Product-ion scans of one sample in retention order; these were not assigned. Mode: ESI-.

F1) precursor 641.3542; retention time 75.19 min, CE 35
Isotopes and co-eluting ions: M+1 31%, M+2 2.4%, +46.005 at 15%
211.216	3
296.987	1
367.245	1
387.402	3
447.267	2
520.923	1
541.526	1
553.369	1
595.130	5
597.172	7
605.376	1
609.196	1
611.556	2
623.333	100

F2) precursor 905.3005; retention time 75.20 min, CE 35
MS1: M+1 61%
350.131	1
353.073	4
501.409	2
504.152	1
515.115	2
563.215	1
604.060	2
655.301	2
712.107	3
730.126	3
743.958	1
843.741	1
844.559	2
861.977	1
876.160	70
886.130	1
888.165	100
888.770	1

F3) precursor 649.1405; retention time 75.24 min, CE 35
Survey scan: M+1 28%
279.191	1
307.164	3
318.936	1
373.402	2
401.209	1
445.311	3
461.164	2
569.217	1
575.431	1
577.369	2
588.677	2
602.887	3
604.628	7
605.244	100
607.288	2
611.265	2
612.009	1
613.533	2
617.277	4
628.750	1
631.413	6

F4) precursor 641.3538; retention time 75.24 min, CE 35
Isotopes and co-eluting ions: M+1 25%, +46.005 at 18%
211.199	5
387.376	3
388.331	1
429.143	1
447.319	3
531.189	1
582.176	1
595.352	3
597.325	3
609.432	2
622.781	6
623.459	100

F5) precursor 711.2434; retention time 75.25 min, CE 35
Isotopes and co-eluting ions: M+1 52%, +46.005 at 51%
240.973	5
254.898	2
256.102	15
257.036	3
279.181	4
280.345	5
281.271	3
293.352	2
365.168	3
447.327	2
459.265	2
501.588	2
503.394	4
504.379	3
517.024	7
535.279	100
536.338	64
549.291	3
652.682	2
665.900	2
677.613	5
693.174	6

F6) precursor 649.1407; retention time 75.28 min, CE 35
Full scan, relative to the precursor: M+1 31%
313.102	3
330.814	1
412.333	2
419.292	1
442.821	2
463.155	1
473.433	1
493.456	3
499.049	2
505.215	1
559.096	3
569.044	2
574.496	5
582.958	2
587.250	4
588.402	5
602.740	4
605.234	100
607.369	2
612.678	2
616.272	2
630.926	4

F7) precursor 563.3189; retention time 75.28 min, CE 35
269.151	76
270.110	4
278.240	1
311.254	2
431.317	16
443.068	2
502.243	100
503.285	66
545.355	1

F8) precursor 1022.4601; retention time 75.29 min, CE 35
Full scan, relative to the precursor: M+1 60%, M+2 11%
489.413	2
816.727	4
842.476	8
844.289	1
846.536	1
847.440	5
848.466	5
860.475	27
862.543	2
876.489	31
886.379	2
888.658	3
898.134	1
904.323	59
906.496	5
937.642	2
942.166	2
960.444	9
962.364	3
974.410	4
978.504	6
1004.443	100

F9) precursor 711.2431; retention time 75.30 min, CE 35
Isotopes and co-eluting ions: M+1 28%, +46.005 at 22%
241.102	5
243.213	3
255.195	4
256.088	9
265.223	3
279.228	14
309.161	4
355.235	3
448.459	5
449.480	4
503.138	17
504.190	9
518.051	3
521.439	5
535.249	100
536.306	76
550.377	5
649.805	4
659.454	3
666.104	3
692.104	4
693.428	9

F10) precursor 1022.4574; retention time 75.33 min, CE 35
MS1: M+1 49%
382.085	6
774.082	2
782.477	2
814.679	4
816.639	4
842.452	2
847.489	5
848.534	6
856.365	5
859.851	4
860.500	24
876.479	44
886.314	13
900.141	2
904.343	100
906.289	18
918.502	18
932.447	5
960.640	9
962.397	4
978.227	6
1004.440	88

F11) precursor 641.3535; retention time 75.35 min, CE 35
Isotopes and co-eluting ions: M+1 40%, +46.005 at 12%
388.205	6
399.153	1
430.200	3
447.497	3
448.278	3
454.987	3
528.474	2
538.091	2
585.504	2
596.132	3
597.283	2
598.388	9
606.450	3
610.032	1
622.175	3
624.448	100
625.664	2

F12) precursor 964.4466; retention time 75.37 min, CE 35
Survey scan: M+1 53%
308.113	7
390.330	5
408.202	8
416.357	4
458.372	5
476.213	6
478.277	7
626.297	3
670.282	5
688.272	4
714.291	4
732.354	7
776.427	5
789.365	4
802.159	14
820.236	13
838.373	4
845.412	15
877.380	36
902.402	44
920.416	77
946.347	100

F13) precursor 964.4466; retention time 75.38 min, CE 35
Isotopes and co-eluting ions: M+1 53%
313.932	4
476.303	4
545.082	5
686.212	4
688.401	6
689.324	14
732.404	5
786.648	6
789.474	6
795.641	5
802.970	6
803.644	7
820.781	5
821.641	10
833.703	4
838.368	5
846.408	29
878.382	40
890.324	5
903.454	41
921.348	61
947.486	100

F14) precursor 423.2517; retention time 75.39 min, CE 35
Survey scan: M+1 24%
184.980	1
255.227	100
291.325	1
343.267	1
377.221	2
379.380	3
405.332	3

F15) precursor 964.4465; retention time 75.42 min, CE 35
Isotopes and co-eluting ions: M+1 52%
308.236	6
390.248	9
408.327	8
476.296	5
526.277	6
626.354	9
652.309	5
670.396	7
688.215	7
732.406	10
776.425	6
802.374	10
820.242	13
833.287	4
838.393	12
845.472	16
877.249	29
889.347	6
902.401	46
920.388	92
928.296	4
946.342	100

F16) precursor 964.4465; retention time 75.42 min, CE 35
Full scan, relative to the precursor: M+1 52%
308.339	7
309.231	5
409.410	6
490.241	4
545.560	10
593.266	4
645.419	11
733.543	11
785.213	5
803.447	7
820.307	4
821.230	9
839.589	11
846.532	14
877.481	8
878.477	27
890.350	6
902.515	7
903.385	52
921.306	81
946.894	17
947.521	100

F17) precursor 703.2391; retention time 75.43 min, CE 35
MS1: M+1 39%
367.304	1
419.196	1
446.256	2
471.081	1
495.547	3
568.419	2
617.062	8
619.086	3
635.103	1
644.334	2
659.206	100
680.694	3
685.562	2
686.509	2

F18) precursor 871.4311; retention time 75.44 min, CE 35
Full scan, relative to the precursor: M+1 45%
342.942	48
443.146	31
447.881	42
517.227	47
605.104	29
673.368	36
741.617	93
762.768	75
763.575	43
764.221	53
765.288	59
784.612	44
791.462	52
793.356	100
800.922	61
809.822	69
811.512	46
824.969	77
833.300	36
835.295	77
850.559	59
853.011	97

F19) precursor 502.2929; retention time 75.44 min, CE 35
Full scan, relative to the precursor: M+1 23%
242.151	3
277.219	100
440.244	1
456.144	2
466.160	1
488.080	3

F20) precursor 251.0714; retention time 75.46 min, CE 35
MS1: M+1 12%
105.140	1
163.075	1
167.096	1
180.925	1
193.180	2
194.096	1
205.054	1
207.166	7
208.064	5
209.101	1
222.115	3
223.070	9
233.267	2
251.068	100

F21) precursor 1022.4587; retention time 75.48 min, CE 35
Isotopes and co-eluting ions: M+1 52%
382.065	2
556.570	1
629.272	2
801.536	1
829.593	1
843.577	1
848.423	3
861.356	6
876.005	6
877.448	41
879.473	1
887.410	7
901.379	1
904.313	11
905.502	100
907.429	10
919.372	9
920.620	2
922.245	2
963.497	4
979.557	3
1005.351	18

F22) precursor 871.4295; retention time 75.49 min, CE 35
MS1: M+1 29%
299.218	27
393.198	45
401.204	70
527.063	58
541.705	25
575.393	25
591.205	35
611.361	32
639.360	37
725.596	30
747.169	24
753.336	100
761.243	39
768.047	54
784.388	25
802.682	26
809.402	31
811.175	48
827.608	24
841.475	58
852.048	34
852.749	56

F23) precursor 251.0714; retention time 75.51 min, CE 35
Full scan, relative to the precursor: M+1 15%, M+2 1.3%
133.156	9
148.925	20
155.193	9
180.150	9
180.956	8
207.230	71
208.062	34
222.100	51
223.118	100
231.201	7
233.100	17
235.070	9
236.135	9

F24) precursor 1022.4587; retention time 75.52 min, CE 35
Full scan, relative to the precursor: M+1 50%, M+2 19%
748.589	1
845.416	2
848.175	6
849.250	2
861.547	1
863.558	1
876.540	15
877.504	39
887.360	12
891.561	2
901.320	2
904.521	13
905.446	100
906.902	2
907.617	3
918.571	2
919.458	10
945.171	2
961.354	2
963.721	1
979.435	4
1005.457	15

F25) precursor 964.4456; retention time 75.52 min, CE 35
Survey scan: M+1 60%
313.147	6
408.103	8
410.325	6
458.247	5
478.119	4
557.596	5
671.207	5
716.279	7
733.263	10
734.290	4
778.499	13
786.271	6
822.394	22
839.685	11
840.498	10
847.461	11
878.700	11
879.397	12
886.395	5
904.472	50
922.481	97
948.282	100

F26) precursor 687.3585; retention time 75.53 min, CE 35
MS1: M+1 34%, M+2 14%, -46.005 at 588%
279.260	31
293.230	46
307.057	21
405.199	23
423.281	36
437.056	24
451.097	20
463.060	33
481.560	29
541.302	25
567.017	24
572.755	31
598.695	25
615.269	34
622.648	33
623.454	35
641.549	61
643.147	100
647.065	24
652.251	20
668.807	37
669.590	37

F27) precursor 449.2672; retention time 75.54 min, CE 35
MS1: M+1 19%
185.022	1
281.266	100
431.446	2

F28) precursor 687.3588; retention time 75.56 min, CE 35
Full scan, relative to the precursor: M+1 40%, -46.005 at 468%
253.127	17
280.212	26
303.059	14
327.223	14
356.286	19
397.058	19
435.219	37
449.507	15
456.361	16
538.061	22
571.321	14
578.996	14
580.697	13
597.075	31
598.947	28
637.311	22
641.183	58
643.169	51
649.052	100
654.863	14
669.150	46
669.872	42

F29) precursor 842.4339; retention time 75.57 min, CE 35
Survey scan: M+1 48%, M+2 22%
249.255	31
264.168	33
280.058	12
293.259	9
306.997	9
526.445	15
578.247	15
610.316	17
713.388	12
743.683	10
758.384	100
765.821	10
766.468	10
774.247	9
776.446	80
784.229	13
792.291	17
795.871	11
798.414	12
810.367	84
823.737	30
824.447	22

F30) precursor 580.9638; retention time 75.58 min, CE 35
193.184	14
231.118	14
269.076	19
272.339	13
276.275	14
281.017	59
282.052	13
300.966	13
319.137	27
331.003	72
342.183	25
381.031	100
431.213	20
463.724	11
492.207	10
521.617	35
535.127	55
537.336	38
545.518	13
547.378	12
561.351	25
563.097	12

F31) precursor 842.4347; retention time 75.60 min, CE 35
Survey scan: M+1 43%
246.150	7
249.122	18
264.318	17
290.121	5
386.408	8
393.101	8
442.305	5
500.235	5
560.239	11
592.292	6
713.740	6
748.471	5
758.451	100
766.339	12
776.304	33
781.296	5
782.789	5
792.293	32
795.712	14
798.466	18
810.333	66
824.574	31

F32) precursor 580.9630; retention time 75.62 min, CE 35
168.893	42
269.105	20
280.912	100
282.319	17
319.073	15
330.966	92
381.168	38
397.274	13
420.820	18
485.321	15
511.991	14
512.788	17
517.612	38
519.456	13
520.464	48
521.383	27
534.211	28
536.887	51
541.142	24
544.539	31
562.420	47
563.354	15

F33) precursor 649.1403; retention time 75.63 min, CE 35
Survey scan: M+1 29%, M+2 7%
230.228	5
320.057	8
345.204	8
361.127	5
417.264	9
437.341	5
441.005	4
549.124	5
554.205	4
557.404	6
558.247	12
566.288	5
569.368	5
573.354	4
574.699	4
601.441	5
604.272	20
605.146	26
606.244	100
627.606	5
630.893	14
632.163	14

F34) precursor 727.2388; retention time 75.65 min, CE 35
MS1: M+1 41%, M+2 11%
256.278	6
295.324	7
313.314	7
327.226	6
371.171	11
395.203	9
457.347	8
489.166	13
501.212	96
515.216	14
519.389	14
533.178	11
551.124	100
624.805	8
643.089	34
645.518	8
662.965	16
680.404	30
681.301	18
682.943	13
708.378	16
709.299	24

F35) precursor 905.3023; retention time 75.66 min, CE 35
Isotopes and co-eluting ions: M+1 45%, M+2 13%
325.214	3
353.040	4
484.390	2
493.110	2
515.062	4
533.249	4
555.340	2
749.801	2
750.482	4
751.835	2
772.874	3
808.007	3
843.928	2
844.909	3
845.513	2
859.429	2
860.897	2
867.183	2
868.921	3
875.102	48
886.019	3
887.271	100

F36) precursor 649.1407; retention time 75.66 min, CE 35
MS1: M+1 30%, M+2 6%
271.193	6
307.266	9
312.969	4
316.288	12
415.179	4
459.430	8
474.194	13
551.354	4
570.381	22
575.421	6
577.391	5
582.217	7
589.507	12
604.169	10
605.583	56
606.255	100
613.590	13
615.814	10
631.403	12
633.501	8
640.747	6
641.478	9

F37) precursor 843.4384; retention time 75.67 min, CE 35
264.160	40
454.445	9
533.945	6
592.058	8
593.165	5
597.883	6
749.299	12
759.392	74
760.816	6
767.402	23
777.477	80
793.403	15
797.534	10
799.747	8
807.389	24
811.257	100
813.101	10
821.969	9
823.917	13
824.848	10
825.575	12
829.636	6

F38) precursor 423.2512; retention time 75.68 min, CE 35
166.943	2
255.217	100
361.347	2
377.196	1
405.268	3

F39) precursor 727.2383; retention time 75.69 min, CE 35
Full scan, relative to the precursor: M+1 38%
251.081	4
309.178	4
341.215	16
353.203	16
355.145	4
371.133	8
395.282	11
409.228	6
417.202	4
501.278	87
515.261	11
519.328	15
533.186	13
537.185	7
551.216	100
643.150	7
662.980	4
680.238	8
683.402	10
695.772	4
708.662	4
709.279	11

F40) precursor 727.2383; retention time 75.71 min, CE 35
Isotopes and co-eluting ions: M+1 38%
339.232	5
341.208	5
351.256	5
353.268	7
355.231	4
371.158	10
395.150	12
409.049	6
457.166	5
501.237	100
502.339	32
515.280	12
519.247	15
533.056	5
537.188	14
551.181	56
552.233	47
681.980	5
683.292	14
684.158	6
709.162	19
710.130	7

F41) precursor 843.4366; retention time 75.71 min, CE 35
253.138	13
264.166	44
325.260	12
452.995	8
473.681	10
499.346	12
516.044	9
527.628	10
593.759	7
610.320	7
681.409	11
759.345	71
767.239	12
767.960	6
771.266	11
776.341	6
777.387	31
793.231	22
797.027	6
799.217	6
811.236	100
825.586	14

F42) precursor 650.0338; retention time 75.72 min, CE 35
299.084	7
329.325	6
393.103	5
436.445	8
506.853	7
513.600	8
524.326	4
529.402	5
545.826	6
562.507	5
565.645	7
582.944	25
589.503	6
603.372	7
605.277	48
606.241	100
607.404	11
612.134	10
613.481	14
614.468	23
631.928	22
644.938	4

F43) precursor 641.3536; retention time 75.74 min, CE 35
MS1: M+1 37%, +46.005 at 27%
211.117	3
387.372	4
405.289	2
447.334	3
597.263	3
623.362	100

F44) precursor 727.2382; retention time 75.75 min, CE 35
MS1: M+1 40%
297.140	4
339.212	5
340.301	6
341.169	8
353.185	10
371.229	11
395.241	14
409.237	5
457.197	6
489.323	7
501.145	100
502.251	26
515.118	12
519.223	23
520.199	6
533.227	14
537.232	10
551.209	81
552.276	22
683.215	10
684.252	5
709.170	14

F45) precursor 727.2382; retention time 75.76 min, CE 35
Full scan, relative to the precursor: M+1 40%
340.147	11
341.171	8
354.057	13
395.171	17
396.188	19
458.198	14
501.180	44
502.180	100
503.237	20
516.256	8
519.086	9
520.158	20
533.181	8
534.517	8
538.240	13
539.299	9
551.164	17
552.229	80
553.310	31
684.206	19
685.337	8
710.114	16

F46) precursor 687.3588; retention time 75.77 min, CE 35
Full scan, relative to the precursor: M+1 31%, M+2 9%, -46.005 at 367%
231.128	31
256.004	39
290.268	16
448.104	18
486.352	28
488.425	19
504.768	24
554.004	27
556.389	16
563.340	77
569.924	40
575.366	69
580.807	66
588.024	22
606.241	16
612.212	28
619.259	16
625.300	18
630.365	25
641.511	100
642.205	82
670.098	66

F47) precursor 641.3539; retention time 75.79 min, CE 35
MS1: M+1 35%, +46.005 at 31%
211.231	3
387.301	3
405.378	2
429.232	2
447.210	2
597.368	2
623.382	100

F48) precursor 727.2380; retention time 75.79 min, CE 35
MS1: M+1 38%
341.084	10
342.222	9
353.232	9
371.164	12
372.264	9
395.188	14
396.179	12
501.160	41
502.182	100
503.280	45
516.187	9
520.299	16
533.184	7
534.278	12
538.294	10
551.239	33
552.261	73
553.260	50
684.500	9
685.299	8
710.122	8
711.112	16

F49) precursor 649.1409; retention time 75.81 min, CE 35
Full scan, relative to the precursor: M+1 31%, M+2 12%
399.329	2
417.070	1
421.710	1
503.413	2
518.251	1
544.617	2
557.125	1
563.113	2
564.224	3
587.452	4
589.326	8
591.033	2
591.764	1
603.288	2
605.213	100
606.319	3
610.134	2
614.358	1
626.530	2
631.302	8

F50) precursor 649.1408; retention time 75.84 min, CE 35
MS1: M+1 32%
187.220	2
229.026	3
355.138	3
539.097	3
545.499	6
546.657	4
549.613	2
563.411	4
565.126	5
581.381	4
587.505	6
589.501	5
590.463	3
602.156	3
603.379	4
605.227	100
607.203	3
613.450	2
614.386	4
615.051	12
628.649	2
631.427	6

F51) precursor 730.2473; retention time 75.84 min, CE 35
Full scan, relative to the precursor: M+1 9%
307.331	17
331.306	19
341.257	18
355.209	13
356.220	13
372.301	18
396.204	16
411.230	15
502.300	76
503.269	58
504.263	70
519.670	29
521.152	54
538.156	17
539.485	22
552.194	52
553.265	100
554.240	81
685.311	19
686.128	28
711.742	49
712.354	49

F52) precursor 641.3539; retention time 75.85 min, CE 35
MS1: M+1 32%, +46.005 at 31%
211.193	2
242.966	2
325.320	2
340.266	3
387.383	6
409.367	2
417.169	4
455.436	2
471.562	2
529.499	3
545.117	15
547.244	3
562.996	3
575.235	5
585.264	4
596.904	9
599.228	6
601.166	4
611.148	6
623.313	3
625.353	100
627.774	3

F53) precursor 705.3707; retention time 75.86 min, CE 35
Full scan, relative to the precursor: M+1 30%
299.039	8
327.207	13
356.852	7
375.427	15
408.834	7
451.456	8
528.328	25
556.677	8
568.620	6
573.891	16
580.962	5
601.161	7
616.493	6
617.525	12
642.817	10
658.879	13
659.856	10
661.229	100
665.029	9
667.570	14
669.550	15
674.512	6

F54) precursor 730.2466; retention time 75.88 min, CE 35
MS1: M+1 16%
341.144	14
354.118	19
355.206	13
371.136	17
396.231	15
397.242	17
501.380	27
502.215	71
503.167	100
504.194	81
519.940	18
521.041	36
522.189	22
551.092	13
552.366	23
553.215	73
554.292	59
627.045	14
646.095	25
685.078	17
686.350	16
712.368	49

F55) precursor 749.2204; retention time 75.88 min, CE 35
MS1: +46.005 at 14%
289.167	7
304.205	5
309.240	5
319.210	8
348.163	7
353.077	11
363.182	43
393.083	11
407.950	16
471.199	6
515.168	65
525.171	100
555.112	8
583.028	4
690.273	13
703.679	27
705.143	58
712.660	5
730.869	7
732.225	14
734.041	48
734.785	5

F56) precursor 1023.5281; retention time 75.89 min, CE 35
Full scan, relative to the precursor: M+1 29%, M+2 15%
303.373	3
321.155	25
347.365	2
397.173	2
419.200	2
519.302	2
745.373	9
746.239	1
875.305	1
876.402	2
877.497	19
887.759	2
894.974	2
904.670	9
905.520	25
907.553	4
919.433	10
933.341	2
939.140	3
963.439	2
979.362	3
1005.434	100

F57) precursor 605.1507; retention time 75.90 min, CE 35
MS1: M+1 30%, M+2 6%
269.018	79
270.026	83
271.326	1
311.089	3
312.313	2
443.262	1
444.252	10
455.751	3
473.132	11
474.173	45
486.394	2
543.454	2
545.210	9
546.278	70
560.087	2
562.869	8
564.165	100
565.364	1
570.246	4
586.157	2
587.287	2
588.142	2

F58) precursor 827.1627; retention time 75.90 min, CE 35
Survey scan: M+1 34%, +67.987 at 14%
383.210	1
430.302	1
763.093	8
766.455	14
779.577	2
781.178	100
790.438	1

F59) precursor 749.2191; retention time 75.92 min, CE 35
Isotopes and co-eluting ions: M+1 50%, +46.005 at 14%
289.203	11
304.218	7
309.250	9
319.204	14
347.974	9
353.129	9
363.177	50
393.286	11
407.919	22
466.183	7
481.220	10
495.544	7
515.195	30
525.150	100
533.287	6
555.131	9
573.279	6
688.516	6
702.973	7
703.675	21
705.260	52
734.230	64

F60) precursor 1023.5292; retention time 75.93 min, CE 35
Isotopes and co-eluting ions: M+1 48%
321.214	23
397.012	2
415.066	1
745.467	10
829.028	2
832.800	2
842.804	2
861.826	1
876.274	2
877.451	11
887.266	3
889.391	2
904.600	6
905.503	35
907.005	3
919.541	3
933.856	5
936.906	2
976.849	2
987.441	7
1005.493	100
1006.415	2

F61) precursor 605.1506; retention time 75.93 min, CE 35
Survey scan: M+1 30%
186.229	1
225.060	1
269.086	60
270.117	78
312.026	6
394.690	1
432.328	1
442.222	1
443.387	1
444.221	6
473.151	5
474.226	34
540.069	1
545.254	4
546.198	40
560.069	4
562.172	3
564.148	100
570.025	4

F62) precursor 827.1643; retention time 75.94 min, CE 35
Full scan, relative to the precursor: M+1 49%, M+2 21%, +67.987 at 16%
496.088	1
711.619	1
712.731	1
742.663	2
763.060	5
765.376	3
766.398	13
781.134	100
782.198	1
783.242	1
791.380	1

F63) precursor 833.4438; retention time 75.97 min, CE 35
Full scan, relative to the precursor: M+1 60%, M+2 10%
260.167	33
260.769	2
303.283	13
304.112	4
321.276	100
345.274	2
347.414	2
537.278	1
539.171	7
540.390	3
553.382	5
565.147	1
583.363	7
585.094	3
601.367	3
617.041	3
703.213	2
757.335	2
786.554	7
787.416	6
814.892	9
815.536	59

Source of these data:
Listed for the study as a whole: Petroselinum crispum, blank sample
Acquired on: LTQ-FT (Thermo Fisher Scientific)
This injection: tissue: shoot; treatment: greenhouse grown; cultivar: Paramount; organism: Petroselinum crispum
Study: LC-MS analysis of parsley
